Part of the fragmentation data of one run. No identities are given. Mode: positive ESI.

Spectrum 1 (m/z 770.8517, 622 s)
{"msms": [[184.0746, 28.6], [226.9478, 30.5], [242.9228, 10.8], [362.9239, 56.9], [430.9124, 100.0], [498.8971, 33.9], [566.8870, 30.7], [634.8726, 17.4], [702.8742, 20.2], [768.5866, 24.3]]}

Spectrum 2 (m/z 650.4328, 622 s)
{"msms": [[145.0989, 79.8], [198.1355, 41.0], [226.9499, 100.0], [242.9272, 44.8], [243.9396, 70.2], [275.1870, 48.5], [276.1829, 40.3], [303.2157, 41.8], [538.2744, 41.0], [647.4360, 58.9]]}

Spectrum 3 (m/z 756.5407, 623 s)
{"msms": [[158.9631, 14.2], [177.0874, 17.8], [226.9469, 22.9], [248.1428, 15.0], [307.1924, 19.3], [352.8968, 17.0], [362.9243, 37.4], [420.8763, 15.3], [577.7816, 13.9], [756.5419, 100.0]]}

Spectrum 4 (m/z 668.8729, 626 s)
{"msms": [[150.1016, 50.5], [158.9675, 52.7], [226.9522, 100.0], [226.9764, 54.8], [248.8268, 58.1], [268.1833, 53.8], [629.3758, 62.4], [665.6431, 58.1], [665.7238, 64.5], [665.9496, 57.0]]}

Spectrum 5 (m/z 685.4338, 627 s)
{"msms": [[140.9630, 30.9], [158.9671, 38.2], [226.9503, 38.2], [348.1886, 34.5], [378.2727, 37.6], [682.5415, 33.9], [682.6240, 31.5], [683.4442, 35.8], [683.6258, 38.8], [685.4415, 100.0]]}

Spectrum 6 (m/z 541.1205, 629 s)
{"msms": [[132.9878, 51.6], [158.9643, 44.4], [200.9505, 48.4], [226.9489, 32.7], [256.2595, 81.1], [277.1817, 32.7], [284.2986, 100.0], [299.0926, 32.7], [311.2964, 58.2], [541.1259, 45.8]]}

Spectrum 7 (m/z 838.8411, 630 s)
{"msms": [[158.9676, 25.9], [184.0695, 33.6], [226.9514, 92.1], [294.9391, 32.7], [309.0326, 14.0], [362.9252, 71.2], [430.9161, 100.0], [431.9142, 22.1], [498.8987, 19.6], [567.8931, 15.5]]}

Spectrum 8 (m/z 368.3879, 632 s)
{"msms": [[102.0912, 86.5], [149.1306, 56.8], [153.0643, 69.0], [163.1670, 70.3], [175.1474, 62.2], [194.0910, 56.8], [231.0979, 64.9], [243.1024, 69.0], [340.1964, 77.1], [368.3896, 100.0]]}

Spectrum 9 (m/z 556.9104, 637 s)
{"msms": [[204.9030, 26.3], [218.9234, 30.6], [226.9514, 64.5], [353.8904, 26.3], [483.0199, 27.4], [491.4008, 26.9], [515.3581, 25.8], [521.5516, 35.5], [555.2534, 27.4], [556.9155, 100.0]]}

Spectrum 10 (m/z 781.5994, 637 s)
{"msms": [[163.8155, 15.0], [168.0764, 16.8], [184.0742, 100.0], [185.0723, 24.3], [226.9524, 16.5], [516.4109, 16.5], [570.9177, 15.3], [624.8185, 15.6], [641.5522, 20.8], [779.6180, 15.3]]}

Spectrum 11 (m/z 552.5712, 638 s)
{"msms": [[226.9519, 37.3], [268.2999, 100.0], [269.3005, 28.6], [286.3121, 90.5], [311.2949, 28.6], [366.9054, 24.2], [520.5502, 36.5], [521.5355, 40.1], [550.6269, 27.0], [552.5735, 32.5]]}

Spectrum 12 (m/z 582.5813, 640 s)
{"msms": [[158.9618, 15.1], [283.2617, 37.5], [284.2607, 12.6], [298.3055, 15.3], [311.2922, 100.0], [311.3270, 14.9], [312.2955, 24.2], [312.3221, 12.8], [564.5673, 13.6], [582.5769, 45.1]]}

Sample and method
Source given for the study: Bryozoan and Tunicates
MS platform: maXis
Preparation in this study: Invertebrate extracts analysed by UPLC-MS/MS on a maXis instrument.
Study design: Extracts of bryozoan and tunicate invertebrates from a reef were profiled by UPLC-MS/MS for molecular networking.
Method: UPLC-MS/MS, maXis
Material: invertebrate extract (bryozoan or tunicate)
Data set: Moorea Reef Invertebrate Interactions UPLC MS/MS
Keywords: SILAC, Yeast
